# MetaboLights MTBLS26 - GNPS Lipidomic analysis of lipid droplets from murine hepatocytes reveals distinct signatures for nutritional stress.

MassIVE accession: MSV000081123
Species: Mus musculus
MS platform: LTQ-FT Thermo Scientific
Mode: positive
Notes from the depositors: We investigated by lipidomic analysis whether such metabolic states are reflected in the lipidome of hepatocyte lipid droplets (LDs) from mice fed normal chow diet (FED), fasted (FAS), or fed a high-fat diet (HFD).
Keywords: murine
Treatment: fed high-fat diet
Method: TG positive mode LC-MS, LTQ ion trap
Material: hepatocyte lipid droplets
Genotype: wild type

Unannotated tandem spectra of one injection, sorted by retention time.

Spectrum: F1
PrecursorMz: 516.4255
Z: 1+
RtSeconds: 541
Peak m/z,height
481.3942,100.0
447.7950,40.2
471.0844,28.6
448.8344,24.6
355.2580,18.7
499.3551,15.5
497.7714,7.1
453.3231,6.9
379.8202,6.7
469.9488,6.2
378.9525,5.5
432.0464,4.8
387.0000,2.8
487.4546,2.4
243.0909,2.3
340.2727,2.2

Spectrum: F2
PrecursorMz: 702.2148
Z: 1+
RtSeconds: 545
Peak m/z,height
184.1685,100.0
685.2962,91.2
565.6779,13.9
553.9617,11.2
315.0511,10.7
552.7804,10.6
637.0472,9.3
371.1818,6.7
633.5455,5.6
495.0000,4.9
667.4546,4.8
223.1818,4.8
656.0000,4.3
455.5455,4.2

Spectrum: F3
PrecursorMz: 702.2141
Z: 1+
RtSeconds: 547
Peak m/z,height
685.2492,100.0
633.7016,73.7
527.6235,34.4
184.0537,34.1
507.5520,32.0
565.8981,31.1
267.0441,15.2
683.3216,13.9
534.6905,13.6
532.0543,13.4
428.4546,6.6
684.0000,5.5

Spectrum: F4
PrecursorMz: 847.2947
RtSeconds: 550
Peak m/z,height
549.4648,100.0
575.4505,96.0
573.4553,83.7
829.6094,67.4
547.3708,25.2
778.7325,22.6
577.5158,14.7
601.5347,14.0
499.7814,8.1
730.7803,6.5
813.2227,6.1
551.5845,5.7
745.5055,4.5
263.2727,3.0

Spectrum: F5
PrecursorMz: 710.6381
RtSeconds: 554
Peak m/z,height
437.4498,100.0
411.4141,66.3
439.2823,34.3
549.5764,21.3
573.9520,19.1
577.3931,18.3
642.7822,16.2
693.5844,15.9
465.4115,13.5
664.3202,9.1
467.3779,6.9
663.6856,4.4
521.5017,4.2
495.2285,4.1
701.4031,4.0
574.8630,4.0

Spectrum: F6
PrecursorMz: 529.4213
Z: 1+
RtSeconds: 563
Peak m/z,height
460.7181,100.0
494.3916,50.6
392.9176,15.0
482.9449,13.1
229.1930,12.6
476.2199,9.1
469.3617,7.6
376.0438,7.4
487.3628,6.6
511.5793,5.6
446.9614,4.8
265.2178,4.6
461.9410,4.5
231.1297,4.4
256.0435,4.2
314.6791,4.1
324.8610,4.0
340.1388,3.6
342.3636,2.5
318.0909,2.3
471.8182,2.2
486.5455,2.2
315.9091,2.1
134.0909,2.0

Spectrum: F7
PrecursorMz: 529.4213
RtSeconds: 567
Peak m/z,height
460.6871,100.0
494.3379,95.4
395.3706,12.0
482.9189,8.7
402.7283,7.3
369.9475,6.6
392.8795,6.5
340.3148,6.5
306.8579,6.0
410.8546,5.7
469.2323,5.3
385.3184,5.1
483.7283,4.0
446.8182,3.0
422.7273,2.5
239.2727,2.4
445.2727,2.4
316.1818,2.3
471.4546,2.1
512.0909,2.1

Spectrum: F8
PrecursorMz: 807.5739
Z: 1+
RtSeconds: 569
Peak m/z,height
184.0234,100.0
185.1916,20.6
670.5967,17.8
738.5326,9.7
664.5838,3.3
765.5089,3.0
764.4963,2.8
747.5002,2.4
549.3224,2.3

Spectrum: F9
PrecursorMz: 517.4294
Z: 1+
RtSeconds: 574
Peak m/z,height
448.7095,100.0
381.0117,23.2
356.4027,17.0
328.2092,12.0
470.9116,9.2
398.7697,7.8
327.2649,7.5
482.3863,7.0
433.0158,6.0
496.8159,5.9
449.7307,5.9
416.1888,5.2
471.7753,5.1
434.7770,4.6
499.0496,4.5
265.1294,3.7
242.9515,3.5
241.2283,3.1
388.7273,2.3

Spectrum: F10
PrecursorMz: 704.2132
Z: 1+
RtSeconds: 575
Peak m/z,height
184.1730,100.0
686.4227,38.9
635.5574,30.5
685.5714,21.6
567.7496,11.7
431.1877,11.5
447.0151,9.3
643.5917,6.9
687.5494,6.7
668.9615,6.3
600.0473,6.2
653.4990,5.0
657.9453,4.2
445.1430,4.2
633.7273,2.2
681.8182,2.0

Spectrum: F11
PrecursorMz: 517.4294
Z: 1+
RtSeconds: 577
Peak m/z,height
448.8234,100.0
380.8087,34.1
328.1449,25.2
471.0597,16.1
482.4105,13.8
355.3708,13.3
356.2596,12.7
498.9206,10.9
322.8401,10.4
353.1331,6.8
496.8148,6.5
327.1750,6.3
245.1751,5.9
200.7779,4.5
415.1271,4.5
449.9640,4.1
277.2227,4.1
416.1656,3.8
278.1327,3.5
456.7693,3.4

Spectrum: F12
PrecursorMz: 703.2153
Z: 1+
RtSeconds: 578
Peak m/z,height
685.2809,100.0
634.7111,62.2
566.7935,58.3
184.2033,45.0
656.6471,23.9
503.4103,14.2
461.2291,10.0
466.3312,7.2
266.0365,7.0
514.4149,7.0
686.3273,6.9
430.2225,6.7
684.3236,6.2
576.9531,6.1
421.1426,6.1
191.9091,3.0
371.0909,2.9
445.9091,2.9
309.2727,2.8
311.3636,2.5
667.4546,2.4
297.9091,2.4

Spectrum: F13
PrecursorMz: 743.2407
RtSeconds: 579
Peak m/z,height
674.8064,100.0
468.3666,64.4
469.3858,48.6
547.6698,13.2
601.6864,11.8
375.4091,11.3
606.7657,11.2
316.8614,11.1
551.5914,10.1
441.3210,9.7
707.6364,6.0
198.1818,5.3
665.1818,4.7
659.0909,4.7
696.7273,4.6
545.6364,4.5

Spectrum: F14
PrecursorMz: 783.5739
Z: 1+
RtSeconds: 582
Peak m/z,height
184.1385,100.0
185.0871,16.0
646.7490,10.8
656.8632,4.7
715.6165,3.2
538.7374,2.9
483.3582,2.7
746.6806,2.1

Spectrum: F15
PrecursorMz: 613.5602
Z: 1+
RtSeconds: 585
Peak m/z,height
357.9631,100.0
357.0372,86.4
356.0574,59.2
544.7964,26.5
355.0488,26.3
595.6420,15.8
281.9780,14.3
476.7794,13.1
284.1749,10.9
340.3062,10.5
594.5491,9.1
283.0802,7.5
486.9024,7.3
566.8307,7.3
578.5388,6.4
554.8278,5.8
579.9044,5.7
222.2240,5.0
545.5930,4.9
300.0724,4.8
341.4018,4.5
541.2324,4.2
424.2178,4.2
311.3166,3.9
268.0452,3.8
477.8745,3.8
428.4082,3.8
298.1343,3.6
327.4011,3.2
374.3137,3.1
373.2232,3.0

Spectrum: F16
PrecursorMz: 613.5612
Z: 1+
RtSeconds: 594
Peak m/z,height
358.1099,100.0
357.0123,89.6
355.9931,50.2
355.2057,44.0
544.6500,33.9
476.6562,23.1
281.0241,20.0
267.0022,16.5
595.6579,15.9
579.8666,14.3
282.1494,14.2
339.2302,13.0
298.1100,11.4
340.0607,10.7
424.3466,9.7
578.6499,8.8
546.0978,7.9
595.0482,7.6
313.1866,6.8
545.5446,6.5
222.1449,4.9
526.8571,4.8
314.2339,4.6
283.3233,4.6
486.9512,4.3
569.9510,4.2
597.0424,4.0
550.5825,3.8
596.4142,3.7
344.8582,3.6
466.6783,3.4
372.8598,3.3

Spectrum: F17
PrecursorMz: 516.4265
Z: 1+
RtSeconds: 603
Peak m/z,height
355.1978,100.0
327.2289,25.7
499.0510,11.3
471.3820,9.8
243.2845,8.2
447.8455,8.0
481.4781,7.5
448.9663,5.9
390.6840,2.4
380.9738,2.3
243.9491,2.2

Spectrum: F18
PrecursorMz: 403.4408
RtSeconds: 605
Peak m/z,height
334.8965,100.0
267.0617,36.0
385.3138,27.2
328.7537,16.9
345.1335,14.0
265.9446,12.7
190.0548,12.6
273.0961,12.4
367.1277,12.1
357.1056,9.6
347.1333,9.2
386.3212,8.9
283.0114,8.7
296.3710,8.4
361.1375,8.0
353.0004,7.8
303.8637,7.5
227.0474,7.1
333.1316,7.0
311.1252,6.1
320.9551,5.5
188.1329,5.2
276.7743,5.1
259.2200,4.8
317.6794,4.5
339.3189,3.9
357.9091,3.3
315.0909,2.2
319.1818,2.0

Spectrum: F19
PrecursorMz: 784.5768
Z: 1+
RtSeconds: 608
Peak m/z,height
184.0788,100.0
184.9862,16.3
599.4684,12.7
647.9012,6.7
186.0379,4.6
463.2890,4.5
579.9924,4.0
741.6819,3.1
632.0917,2.8
716.5470,2.8
741.0558,2.1

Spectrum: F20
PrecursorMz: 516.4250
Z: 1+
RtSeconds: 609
Peak m/z,height
355.2265,100.0
327.3354,43.6
481.2876,20.0
448.9415,10.9
499.0258,5.6
456.4371,5.1
369.2591,5.0
383.3317,3.7
498.2794,3.2
379.9103,3.1
306.7676,2.2
368.0332,2.2
391.0472,2.0

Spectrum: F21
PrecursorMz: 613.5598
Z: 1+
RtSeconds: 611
Peak m/z,height
356.1084,100.0
357.0237,84.8
358.1159,78.5
355.0327,47.0
595.5768,26.5
476.9806,24.8
281.1159,21.3
578.6171,17.8
544.9445,16.4
282.1466,16.2
222.1778,15.9
339.3509,14.3
314.0832,14.1
596.3664,13.5
297.0713,13.3
486.9462,12.5
341.2295,7.2
545.6442,6.3
374.0435,5.9
579.7803,5.9
568.4160,5.8
341.8561,5.5
597.9521,5.3
161.1329,3.9
515.2269,3.9
299.0454,3.9
477.6809,3.5
370.9091,2.5
282.8182,2.3
478.5455,2.2
462.9091,2.0

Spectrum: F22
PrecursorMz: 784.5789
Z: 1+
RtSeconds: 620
Peak m/z,height
184.0638,100.0
599.3932,20.5
185.0842,17.3
528.2925,5.1
527.1342,3.1
715.9846,2.3

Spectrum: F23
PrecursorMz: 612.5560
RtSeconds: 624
Peak m/z,height
357.0027,100.0
355.0090,53.0
356.0060,34.5
281.0985,21.0
283.0360,17.6
595.1646,12.3
313.3588,11.0
577.5567,8.3
268.9697,7.3
341.2214,6.6
221.1768,6.6
578.9952,6.6
339.2665,6.4
282.2135,6.2
451.4693,5.5
543.7272,5.5
267.0713,5.2
544.9575,4.6
594.5551,4.5
371.2261,3.9
416.9712,3.5
372.9876,3.4
255.2552,3.4
476.8726,3.1
285.8141,2.7
509.6220,2.3
409.2829,2.1

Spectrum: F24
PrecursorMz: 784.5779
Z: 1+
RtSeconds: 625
Peak m/z,height
184.0520,100.0
599.5317,23.8
185.0837,18.7
186.0211,10.2
716.9326,4.8
737.5693,2.4
741.5151,2.4
423.3484,2.3
647.6517,2.2

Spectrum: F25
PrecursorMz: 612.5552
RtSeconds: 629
Peak m/z,height
357.0190,100.0
355.0512,51.3
356.0310,27.9
372.8822,12.1
339.2355,10.1
577.6074,8.0
313.1487,7.6
544.7132,6.1
594.7343,6.0
595.3541,5.9
282.2211,5.6
341.2964,5.5
267.0638,5.5
543.8872,5.2
451.2703,5.2
283.2940,3.7
578.8727,3.6
437.3773,3.2
223.1348,2.7
280.9987,2.5

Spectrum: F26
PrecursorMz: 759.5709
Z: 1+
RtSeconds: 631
Peak m/z,height
184.0788,100.0
185.1223,11.6
281.0835,11.2
282.0266,5.9
622.7634,4.5
503.3285,3.8
503.9921,3.6
340.9200,2.7
430.0589,2.5
429.4585,2.4

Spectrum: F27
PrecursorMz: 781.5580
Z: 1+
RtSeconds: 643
Peak m/z,height
184.0657,100.0
721.3890,34.1
722.3583,21.3
712.7623,3.5
185.0896,3.3
481.4468,3.1
479.7368,2.1

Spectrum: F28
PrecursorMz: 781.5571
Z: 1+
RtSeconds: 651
Peak m/z,height
184.0471,100.0
721.4362,31.2
722.4465,11.1
597.4424,4.3
507.2095,3.4
712.9023,3.3
185.0121,2.4

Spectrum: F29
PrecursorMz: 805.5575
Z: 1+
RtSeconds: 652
Peak m/z,height
745.3255,100.0
184.0674,63.6
746.3324,46.9
621.5479,12.1
622.5950,7.9
668.7783,3.6
787.3719,2.9

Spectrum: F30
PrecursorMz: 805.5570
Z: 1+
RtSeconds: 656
Peak m/z,height
745.2992,100.0
184.0614,56.0
746.3401,50.1
621.4310,14.3
622.4834,8.4
736.6663,2.0

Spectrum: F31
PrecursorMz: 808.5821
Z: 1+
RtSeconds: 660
Peak m/z,height
184.0282,100.0
623.3823,14.0
185.0795,11.2
552.2650,5.6
748.5583,3.4

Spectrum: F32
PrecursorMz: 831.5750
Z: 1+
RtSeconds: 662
Peak m/z,height
772.4047,100.0
771.1946,35.8
762.6552,23.6
694.8983,11.1
696.1038,10.7
646.4666,8.1
526.4550,8.0
573.4013,6.8
527.4061,6.7
552.4208,6.6
686.4171,4.4
616.7760,4.2
687.5455,2.9
784.7273,2.6
592.0000,2.5
648.8182,2.3
536.9091,2.1
770.5455,2.1

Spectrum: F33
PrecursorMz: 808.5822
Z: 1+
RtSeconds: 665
Peak m/z,height
184.0445,100.0
623.4197,11.8
185.0914,10.4
748.5095,2.9
552.2566,2.4

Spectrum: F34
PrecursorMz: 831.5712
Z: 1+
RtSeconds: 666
Peak m/z,height
772.4001,100.0
771.5221,30.2
694.6992,20.6
545.3141,17.4
784.7346,15.7
795.5993,6.2
679.1389,5.4
526.8667,5.3
594.2269,5.0
648.5870,4.9
530.5455,2.1
548.8182,2.1

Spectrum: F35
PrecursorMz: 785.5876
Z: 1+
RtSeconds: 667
Peak m/z,height
184.0652,100.0
185.1534,19.9
600.4443,17.1
716.6745,7.5
648.4014,5.9
510.2633,4.7
498.3803,3.3
742.1348,3.3
687.4230,2.8
314.2647,2.6
464.4568,2.3
644.3199,2.3

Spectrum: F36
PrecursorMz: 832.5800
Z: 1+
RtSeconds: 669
Peak m/z,height
773.4871,100.0
355.1630,86.2
463.4152,21.3
647.3213,20.6
790.5093,17.1
504.3993,15.7
281.0552,15.6
634.4102,14.6
340.9091,8.0
576.8182,6.3
814.8182,6.0
645.3636,5.7
672.5455,5.4
429.0909,5.3
764.9091,5.3

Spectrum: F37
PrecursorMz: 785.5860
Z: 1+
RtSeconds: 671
Peak m/z,height
184.0882,100.0
185.1856,22.2
600.5142,10.3
186.1837,4.4
528.2275,3.3
648.7239,3.0
687.3791,2.5
599.6859,2.1

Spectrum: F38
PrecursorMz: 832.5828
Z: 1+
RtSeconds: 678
Peak m/z,height
773.5510,100.0
742.9180,28.8
355.1198,28.7
550.2862,19.6
207.0080,18.8
686.5062,12.9
607.3186,12.0
763.3641,12.0
796.5043,11.7
552.2294,10.8
734.5065,9.5
579.5836,8.4
786.3213,8.2
606.5031,7.6
502.9690,7.6
595.3636,3.6
719.6364,3.5

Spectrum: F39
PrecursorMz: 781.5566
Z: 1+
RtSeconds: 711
Peak m/z,height
184.0649,100.0
721.3004,28.8
722.2391,13.4
597.4232,4.7
185.1465,4.5

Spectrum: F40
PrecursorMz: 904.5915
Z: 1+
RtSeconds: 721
Peak m/z,height
286.9368,100.0
836.4478,23.9
841.1944,16.1
687.6300,14.2
600.4096,7.9
626.3636,3.7
